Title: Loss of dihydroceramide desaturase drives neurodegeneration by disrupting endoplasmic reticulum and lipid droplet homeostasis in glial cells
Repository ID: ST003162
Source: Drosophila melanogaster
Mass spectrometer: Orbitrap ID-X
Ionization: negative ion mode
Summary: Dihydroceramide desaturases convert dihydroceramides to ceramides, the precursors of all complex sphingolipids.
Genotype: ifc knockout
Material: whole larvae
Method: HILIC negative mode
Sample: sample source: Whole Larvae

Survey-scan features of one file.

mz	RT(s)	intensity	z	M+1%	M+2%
458.116	254	2.5e4	1	19	-
88.040	254	1.0e5	-	-	-
167.015	254	1.4e4	-	-	-
91.030	255	7.9e4	-	-	-
76.970	255	8.6e4	-	-	-
149.047	255	6.1e4	-	-	-
114.936	255	4.5e4	-	-	-
168.018	256	9.5e4	1	8	-
124.015	256	7.4e4	-	-	-
141.021	256	6.3e4	-	-	-
347.084	256	4.2e4	1	13	-
150.040	256	5.5e4	-	-	-
357.031	256	1.6e4	-	-	-
197.022	256	1.3e4	-	-	-
124.015	257	6.9e4	1	7	-
134.048	257	2.0e4	-	-	-
95.980	258	3.4e4	-	-	-
189.003	258	3.2e4	-	-	-
354.105	258	2.2e4	-	-	-
76.970	258	8.4e4	-	-	-
90.010	259	4.7e4	-	-	-
135.945	259	6.8e4	1	6	-
136.943	259	5.5e4	-	-	-
243.062	259	4.2e4	-	-	-
74.025	259	3.7e4	-	-	-
242.078	259	2.5e4	1	10	-
166.975	260	8.2e4	-	-	-
147.030	260	5.4e4	-	-	-
383.100	260	2.3e4	-	-	-
284.268	260	2.0e4	-	-	-
165.031	260	1.6e4	-	-	-
287.054	260	1.4e4	-	-	-
96.970	260	1.1e5	-	-	-
199.001	260	9.5e4	1	5	-
196.054	260	8.1e4	-	-	-
167.026	260	2.9e4	-	-	-
367.029	260	2.1e4	-	-	-
363.079	261	6.1e4	-	-	-
177.040	261	1.5e4	-	-	-
203.092	261	1.4e4	-	-	-
129.019	262	5.9e4	-	-	-
137.940	262	2.9e4	-	-	-
399.095	262	2.3e4	-	-	-
197.055	262	2.1e4	-	-	-
159.031	262	1.9e4	-	-	-
442.077	262	1.4e4	-	-	-
78.959	262	1.7e4	-	-	-
151.061	262	7.7e4	1	7	-
114.056	262	6.1e4	-	-	-
90.010	262	4.2e4	-	-	-
89.025	263	1.5e5	-	-	-
91.030	263	8.9e4	-	-	-
121.041	263	3.8e4	-	-	-
355.105	263	2.0e4	1	18	-
119.025	263	4.6e4	-	-	-
74.025	263	3.8e4	-	-	-
113.036	263	3.1e4	-	-	-
455.098	263	1.3e4	-	-	-
112.052	264	5.9e4	-	-	-
114.056	264	5.1e4	1	9	-
230.067	264	2.5e4	-	-	-
171.066	264	2.4e4	1	12	-
233.078	264	1.7e4	-	-	-
143.046	264	1.5e4	-	-	-
127.076	264	1.3e4	-	-	-
91.022	264	1.2e5	-	-	-
88.040	264	1.0e5	-	-	-
83.025	264	9.0e4	1	4	-
304.034	264	8.6e4	1	10	-
98.025	264	3.8e4	-	-	-
171.077	264	2.5e4	-	-	-
130.041	264	2.3e4	-	-	-
203.077	264	2.0e4	-	-	-
199.170	264	1.8e4	-	-	-
108.020	264	1.8e4	-	-	-
99.020	265	7.4e4	-	-	-
97.041	265	6.7e4	-	-	-
141.021	265	5.9e4	-	-	-
92.025	265	4.6e4	-	-	-
103.040	265	4.2e4	-	-	-
121.041	265	3.8e4	-	-	-
76.970	266	8.9e4	-	-	-
129.019	266	5.7e4	-	-	-
117.054	266	1.6e4	-	-	-
116.051	266	1.7e5	1	2	-
91.022	266	1.2e5	-	-	-
136.943	266	6.1e4	-	-	-
142.066	266	5.5e4	1	13	-
74.025	266	3.8e4	-	-	-
96.977	266	3.2e4	-	-	-
225.065	266	2.3e4	1	14	-
204.080	266	2.2e4	-	-	-
159.093	266	1.6e4	1	16	-
128.035	267	2.0e5	-	-	-
92.025	267	4.8e4	-	-	-
130.041	267	2.0e4	-	-	-
180.067	267	1.3e4	-	-	-
175.025	267	1.1e5	-	-	-
90.010	268	4.7e4	-	-	-
103.040	268	4.0e4	-	-	-
